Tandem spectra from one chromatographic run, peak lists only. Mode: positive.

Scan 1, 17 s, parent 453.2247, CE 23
453.2239[100]
222.0693[22]
396.7338[20]
190.8092[19]
73.9747[19]
130.1488[18]
100.8746[18]
131.0292[17]
165.9303[16]

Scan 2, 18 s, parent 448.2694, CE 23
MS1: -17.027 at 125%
202.0655[100]
109.0541[57]
399.2483[55]
120.1046[52]
77.9296[52]
67.0137[48]

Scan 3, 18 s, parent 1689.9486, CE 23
624.2200[100]
597.5621[96]
1235.1439[91]
1365.7374[87]
247.6143[86]
262.7502[86]
225.1740[85]
273.0653[85]
186.8942[84]
407.5400[83]
179.6451[79]

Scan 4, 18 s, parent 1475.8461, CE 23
1464.8417[100]
197.4654[92]
414.1927[85]
235.4334[82]
185.3713[81]

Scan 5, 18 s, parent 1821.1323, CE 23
1055.2037[100]
839.6489[98]
1433.9050[97]
342.3425[96]
180.8317[96]
1726.1060[95]
459.2946[95]
159.1306[94]
371.4778[93]
203.1504[88]
1703.6348[88]
381.0328[87]
565.9462[86]
202.2949[85]

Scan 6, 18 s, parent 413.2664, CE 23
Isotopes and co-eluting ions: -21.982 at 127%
413.2651[100]
78.7707[18]
183.0407[17]
83.5897[17]
189.4843[16]
50.3860[16]
160.2421[16]

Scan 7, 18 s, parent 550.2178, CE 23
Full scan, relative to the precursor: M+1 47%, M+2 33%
101.0482[100]
341.7035[99]
493.4785[91]
98.9737[89]

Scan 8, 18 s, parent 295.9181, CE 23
202.0656[100]
134.1659[61]
131.8624[60]
50.0171[55]

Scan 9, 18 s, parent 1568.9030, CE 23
1557.2162[100]
1086.9949[95]
1423.2770[90]
705.8591[90]
1351.0154[88]
1162.1881[85]
1498.0508[84]
709.9250[83]
392.6068[73]
240.2465[72]

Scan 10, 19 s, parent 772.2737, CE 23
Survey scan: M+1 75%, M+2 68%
400.2588[100]
107.9671[95]
369.1223[93]
344.3933[91]
530.1769[89]
349.7150[88]
628.4795[86]
419.7285[85]

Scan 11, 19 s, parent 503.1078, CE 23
299.0615[100]
415.0359[98]
281.0519[41]
72.9342[37]
200.7910[34]
167.0553[33]
241.1044[33]
503.1068[31]
65.9892[31]
89.0711[30]
149.0443[30]
80.0127[29]
241.9276[29]
82.1189[29]

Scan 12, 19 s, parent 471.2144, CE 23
471.2153[100]
58.0045[20]
425.1971[17]
289.1608[17]
349.8177[16]
53.9920[15]

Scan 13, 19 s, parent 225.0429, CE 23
225.0432[100]
54.0360[28]
98.1320[27]

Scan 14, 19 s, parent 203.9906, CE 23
203.9904[100]
65.9948[13]
87.9819[13]
192.0129[12]

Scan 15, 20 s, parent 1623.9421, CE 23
619.3777[100]
349.7577[97]
1324.8375[93]
241.0372[90]
376.7038[86]
781.2427[84]
174.0437[80]
164.2827[80]
198.6650[73]

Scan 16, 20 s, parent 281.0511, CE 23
281.0512[100]
254.0506[61]
83.8983[60]
127.0615[55]
59.9738[48]

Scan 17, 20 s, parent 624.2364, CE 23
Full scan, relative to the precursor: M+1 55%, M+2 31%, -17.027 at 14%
287.3187[100]
535.9075[100]
435.2144[91]
184.1153[90]
98.0823[88]
265.0198[87]
152.8914[87]
135.9848[86]

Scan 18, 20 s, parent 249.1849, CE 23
249.1847[100]
93.6802[51]
104.3051[49]
107.2268[48]
51.0876[46]
99.7707[44]
119.8553[42]
57.6365[41]
51.4055[41]
86.8577[38]

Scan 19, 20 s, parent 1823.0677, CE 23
150.5520[100]
240.4899[97]
1074.6949[93]
426.4651[89]

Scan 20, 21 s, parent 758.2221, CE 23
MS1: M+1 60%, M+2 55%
299.0618[100]
429.0885[57]
503.1074[46]
415.0369[46]
355.0701[43]
359.0286[43]
239.0951[25]
281.0508[22]
167.0557[15]
295.1038[12]
758.2212[11]
149.0452[11]
221.0845[10]
341.0179[9]

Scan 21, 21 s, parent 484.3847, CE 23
453.5085[100]
262.0027[91]
169.1814[89]
62.9049[87]
473.5084[87]
379.1525[83]
191.8377[83]
77.0073[82]

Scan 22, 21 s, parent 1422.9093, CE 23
636.7977[100]
154.8945[92]
836.0154[91]
161.0029[86]
224.7889[84]
164.0539[80]

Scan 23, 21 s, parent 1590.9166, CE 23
1362.4825[100]
406.2637[92]
1347.9839[89]
249.0551[84]
307.1260[84]
252.7794[84]
231.8529[80]
168.3051[78]
1505.2502[78]
442.1867[74]

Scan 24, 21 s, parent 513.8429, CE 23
419.9730[100]
316.6743[100]
74.0147[98]
184.9379[90]
199.0842[87]
337.3964[81]
323.1774[81]

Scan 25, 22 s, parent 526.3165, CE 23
375.2487[100]
78.9210[93]
95.0999[91]
62.9045[84]

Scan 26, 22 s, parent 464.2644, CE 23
441.4497[100]
403.9611[99]
372.2290[98]
67.0437[95]
268.1273[85]
253.2538[85]

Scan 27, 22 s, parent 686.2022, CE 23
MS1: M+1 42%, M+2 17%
431.0867[100]
432.0868[86]
430.0885[74]
356.0716[45]
355.0698[35]
358.0700[32]
357.0703[31]
334.8390[25]
91.0573[25]

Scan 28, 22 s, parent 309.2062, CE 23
210.8430[100]
62.3388[95]
78.4980[94]
55.8706[94]
290.4988[92]
178.1696[91]
113.3252[88]
77.1146[86]
197.2935[85]

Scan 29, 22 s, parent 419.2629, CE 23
106.0111[100]
90.9107[97]
88.9779[91]
75.0027[88]
228.9249[88]
411.4550[82]
195.1911[79]
221.0643[79]

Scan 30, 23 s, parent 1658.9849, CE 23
585.6072[100]
606.0822[95]
433.5836[93]
211.2449[85]

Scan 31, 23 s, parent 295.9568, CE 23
223.3179[100]
58.2527[98]
142.5415[98]
209.4831[93]
96.8705[91]
64.4430[91]
121.0411[88]
90.7097[85]
97.4769[85]
71.1515[84]
216.0521[84]
80.8546[77]
112.3918[77]

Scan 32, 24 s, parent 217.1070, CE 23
217.1084[100]
202.0890[33]
95.8581[19]
89.0709[18]
83.0693[16]

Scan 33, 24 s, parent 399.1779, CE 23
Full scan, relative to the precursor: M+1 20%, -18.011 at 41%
399.1776[100]
202.0656[3]
230.1356[3]
94.0290[3]
115.8933[3]
133.0497[3]
318.2599[3]
211.8624[2]

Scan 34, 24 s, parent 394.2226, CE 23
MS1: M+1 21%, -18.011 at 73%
301.3404[100]
103.0232[79]
66.9918[74]
57.0072[73]
360.9658[72]
106.0515[70]
277.7656[68]
202.0188[67]

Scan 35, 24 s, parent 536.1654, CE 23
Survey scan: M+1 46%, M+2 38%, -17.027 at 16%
299.0614[100]
281.0524[77]
503.1084[59]
100.9578[35]
308.0069[35]
115.0411[35]
440.7954[32]
242.1489[31]
57.9761[30]

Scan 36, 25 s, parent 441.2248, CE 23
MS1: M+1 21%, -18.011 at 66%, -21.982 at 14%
441.2240[100]
429.9242[6]
188.1959[5]
174.2078[5]

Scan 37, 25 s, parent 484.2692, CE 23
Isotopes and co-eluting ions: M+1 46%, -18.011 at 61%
104.0660[100]
103.6434[97]
54.3763[89]
141.4195[88]
153.2419[86]
220.6622[80]
220.6468[80]
56.4316[80]
128.4443[80]
118.7135[79]
88.0023[78]
118.1777[75]
184.3273[71]
85.5518[71]

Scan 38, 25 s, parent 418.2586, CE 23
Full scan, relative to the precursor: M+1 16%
123.9587[100]
118.0232[100]
204.9603[97]
85.8867[86]

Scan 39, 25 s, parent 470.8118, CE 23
442.8051[100]
296.3005[100]
276.9131[92]
212.8673[92]
105.9125[92]
124.0026[91]
283.0455[89]

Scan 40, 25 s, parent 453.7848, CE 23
399.3531[100]
99.8522[92]
96.9591[87]
110.0850[86]
64.8901[84]
260.1745[84]

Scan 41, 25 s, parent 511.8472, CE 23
336.2023[100]
266.2007[90]
397.6717[87]
67.0882[80]
77.0816[79]

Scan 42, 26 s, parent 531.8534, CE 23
489.5463[100]
319.0522[79]
475.5488[79]
134.1454[78]

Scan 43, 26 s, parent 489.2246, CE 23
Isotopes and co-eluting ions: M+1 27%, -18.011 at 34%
489.2251[100]
400.9853[9]
160.8087[8]
149.1264[7]
72.9808[7]
240.8805[7]

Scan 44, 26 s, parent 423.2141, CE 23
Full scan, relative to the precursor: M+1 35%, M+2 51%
423.2140[100]
355.8332[8]
184.2219[7]
319.8688[7]
412.7009[7]
390.0644[6]

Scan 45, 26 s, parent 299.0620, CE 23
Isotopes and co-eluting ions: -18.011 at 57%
297.0562[100]
145.0145[96]
118.9133[95]

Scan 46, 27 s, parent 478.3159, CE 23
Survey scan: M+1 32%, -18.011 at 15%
272.9063[100]
149.8223[96]
71.0037[85]
411.8105[84]
473.6806[82]

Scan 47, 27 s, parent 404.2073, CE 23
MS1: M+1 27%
303.3099[100]
94.8868[78]
200.9386[78]
56.0019[68]

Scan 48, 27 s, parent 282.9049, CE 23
53.0835[100]
218.0299[99]
277.2165[98]
90.8977[95]
165.8189[93]
202.9180[91]
144.1752[91]
50.9025[90]

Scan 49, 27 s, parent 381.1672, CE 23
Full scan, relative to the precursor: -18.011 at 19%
381.1675[100]
255.3125[8]
331.8520[7]
50.0033[7]
179.0352[7]
185.8575[7]
230.2459[7]
195.9629[6]

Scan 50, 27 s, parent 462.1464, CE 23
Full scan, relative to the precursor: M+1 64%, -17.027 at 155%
202.0889[100]
278.0171[60]
145.8231[54]
229.2636[53]
71.0662[51]
236.8468[49]
53.8966[49]

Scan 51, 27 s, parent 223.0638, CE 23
223.0638[100]
62.4410[15]
55.5270[15]
56.3905[14]
84.5305[14]
52.5234[13]

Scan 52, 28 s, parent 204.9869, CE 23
204.9871[100]
136.0686[9]

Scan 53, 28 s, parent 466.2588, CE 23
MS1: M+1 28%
90.0057[100]
444.5280[94]
422.8142[94]
376.9415[91]

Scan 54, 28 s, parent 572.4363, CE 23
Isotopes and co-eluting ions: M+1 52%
68.9084[100]
133.0862[100]
254.2863[77]
108.0822[72]
88.9782[70]
398.7073[68]
127.0297[60]

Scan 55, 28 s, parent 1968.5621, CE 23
1489.3346[100]
181.1182[88]
259.6376[87]
180.6937[83]
304.8462[78]

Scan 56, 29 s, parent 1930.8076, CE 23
1620.9564[100]
576.3249[96]
307.3087[81]
1022.9211[80]
152.3556[79]
883.0768[79]
529.4504[77]
261.7585[76]
184.4225[75]
205.2761[72]
222.5039[69]

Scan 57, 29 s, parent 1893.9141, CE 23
226.5194[100]
1758.8093[83]
1815.5385[76]
197.4516[68]
552.4112[66]

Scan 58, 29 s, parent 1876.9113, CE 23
1496.0927[100]
670.3032[95]
246.0676[86]
295.3076[86]
1727.3822[85]
389.0617[81]
629.1579[79]
647.1027[79]
346.0579[73]

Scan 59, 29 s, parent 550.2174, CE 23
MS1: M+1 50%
192.2440[100]
420.5159[84]
171.9014[82]
406.4279[81]
247.9734[78]
405.3003[76]
458.2484[73]
188.8238[71]
154.9160[71]

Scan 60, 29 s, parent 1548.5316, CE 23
443.2732[100]
1058.7620[95]

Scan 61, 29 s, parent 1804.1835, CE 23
1005.8654[100]
817.1423[98]
949.6729[96]
538.4279[94]
186.0211[92]
168.9416[85]

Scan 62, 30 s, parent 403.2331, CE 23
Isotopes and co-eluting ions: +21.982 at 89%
134.0696[100]
88.9783[93]
205.0234[93]
318.9112[91]

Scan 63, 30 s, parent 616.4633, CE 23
400.9640[100]
76.8798[93]
138.9798[92]
553.4577[88]

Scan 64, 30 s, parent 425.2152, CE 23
425.2155[100]
194.9067[31]
389.4768[31]
272.8596[30]
75.9572[29]
192.0884[27]
232.1242[25]

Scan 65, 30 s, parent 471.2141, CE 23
471.2140[100]
88.2178[22]
168.2785[20]
57.5473[19]
100.7495[19]
264.9604[19]
101.5671[18]
65.4284[18]
80.1500[18]
148.2536[17]
90.5140[17]
76.4011[16]

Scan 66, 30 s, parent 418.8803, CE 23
228.9367[100]
311.1371[96]
332.1520[92]
316.8170[80]
351.9881[78]

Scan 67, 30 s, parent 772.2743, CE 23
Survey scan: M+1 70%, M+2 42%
311.3324[100]
625.5398[94]
271.8998[91]
199.8839[82]

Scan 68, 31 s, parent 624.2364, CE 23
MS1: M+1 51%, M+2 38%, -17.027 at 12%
295.1032[100]
383.4464[74]
433.5042[69]
86.1022[68]
151.8456[68]
615.1849[66]
75.0577[59]

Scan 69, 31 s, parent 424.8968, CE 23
140.0872[100]
66.0928[99]
76.9649[91]
418.0053[90]
215.2248[89]
82.0739[89]

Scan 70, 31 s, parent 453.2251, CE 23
453.2238[100]
362.6974[30]
134.1501[30]
124.1553[28]

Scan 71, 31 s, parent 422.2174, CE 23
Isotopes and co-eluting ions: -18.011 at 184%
88.9779[100]
348.1544[79]
136.8191[75]
108.0470[75]
368.7216[70]

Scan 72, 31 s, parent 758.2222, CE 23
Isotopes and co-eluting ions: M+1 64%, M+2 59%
299.0619[100]
429.0885[64]
503.1071[55]
355.0701[43]
415.0359[39]
281.0511[28]
239.0947[25]
359.0280[23]
149.0449[13]
221.0844[12]
167.0557[11]
225.0426[9]
295.1037[8]
341.0192[6]

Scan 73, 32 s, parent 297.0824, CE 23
203.0850[100]
142.1771[18]
200.1035[17]
190.9265[16]
187.9883[16]

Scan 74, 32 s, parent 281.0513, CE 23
281.0514[100]
138.1045[30]
118.0228[29]
170.0953[27]
279.0455[27]
225.8896[24]

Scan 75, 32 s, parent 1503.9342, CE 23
168.9073[100]
171.5327[90]
198.8278[81]
177.2011[76]

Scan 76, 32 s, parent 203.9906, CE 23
203.9903[100]
200.9879[13]
56.9783[12]
82.0324[12]

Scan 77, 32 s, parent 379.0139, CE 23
203.0852[100]
202.9731[22]
94.9704[21]
210.7947[19]
77.0999[19]
160.9489[18]

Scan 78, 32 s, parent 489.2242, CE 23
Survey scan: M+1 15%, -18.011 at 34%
227.9348[100]
215.2309[100]
90.0391[99]
258.8081[99]
217.2369[96]
146.0159[94]
96.9703[93]
408.0986[88]
389.3348[88]

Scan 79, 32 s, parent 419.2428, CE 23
146.5247[100]
100.6633[93]
329.0435[92]
104.2982[90]
79.2637[89]
191.3031[88]
83.6900[87]
56.7939[86]
115.0527[80]
263.7891[78]
130.7764[76]

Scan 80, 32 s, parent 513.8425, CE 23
150.1264[100]
167.0608[97]
74.8881[88]
395.1218[87]

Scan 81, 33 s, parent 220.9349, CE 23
90.9765[100]
81.7724[21]
58.6395[21]
52.0992[21]
69.3870[19]

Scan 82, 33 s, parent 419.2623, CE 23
65.9751[100]
162.0620[96]
355.1572[94]
388.9853[88]

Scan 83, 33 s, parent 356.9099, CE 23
287.0075[100]
79.0269[61]
73.0556[60]
312.2423[58]
88.9903[57]
239.9539[57]

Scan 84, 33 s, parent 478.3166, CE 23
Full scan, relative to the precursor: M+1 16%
246.0739[100]
59.5030[94]
176.3699[85]
60.4725[82]
190.3579[81]
52.4079[78]
55.0525[78]
70.1978[77]
58.3449[76]
294.3748[76]
120.6160[75]
170.0446[75]
61.1032[74]
62.1852[72]

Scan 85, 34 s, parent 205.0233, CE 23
205.0231[100]
72.0697[9]

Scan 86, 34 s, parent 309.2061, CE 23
71.0531[100]
101.1322[95]
70.0292[93]
125.0647[85]

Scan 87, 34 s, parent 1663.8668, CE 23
169.5661[100]
500.5272[84]
1222.7209[82]
485.3023[81]
188.2753[80]
325.4567[78]
1572.8688[77]
476.3629[74]
219.1404[74]
682.9318[73]
494.5609[69]

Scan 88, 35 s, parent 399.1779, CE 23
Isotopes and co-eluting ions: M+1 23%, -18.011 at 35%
399.1776[100]
200.8345[3]
102.6767[3]
335.8472[3]
129.3792[2]

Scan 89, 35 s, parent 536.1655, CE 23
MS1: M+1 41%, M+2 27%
299.0616[100]
503.1063[73]
272.3074[39]
154.8364[36]
415.0362[35]
58.9822[34]
518.7538[33]
281.0511[32]
61.0630[32]
483.6944[30]
375.4569[30]

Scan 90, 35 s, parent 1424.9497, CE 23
657.6295[100]
284.8603[92]
172.0865[91]
471.4044[91]
464.1087[88]

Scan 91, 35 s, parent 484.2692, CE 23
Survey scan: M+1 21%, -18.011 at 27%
484.2736[100]
94.6659[46]
95.6650[44]
53.8790[43]
70.7799[42]
260.5374[40]
65.1682[40]
64.7987[39]
66.2235[36]

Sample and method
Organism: Homo sapiens
Mass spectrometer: Thermo Orbitrap Exploris 240
Time: 24 hours post infection
Treatment: HCMV infection (TB40/E-GFP)
Material: cultured fibroblast cells
Strain: HFF-hTERT fibroblasts
Run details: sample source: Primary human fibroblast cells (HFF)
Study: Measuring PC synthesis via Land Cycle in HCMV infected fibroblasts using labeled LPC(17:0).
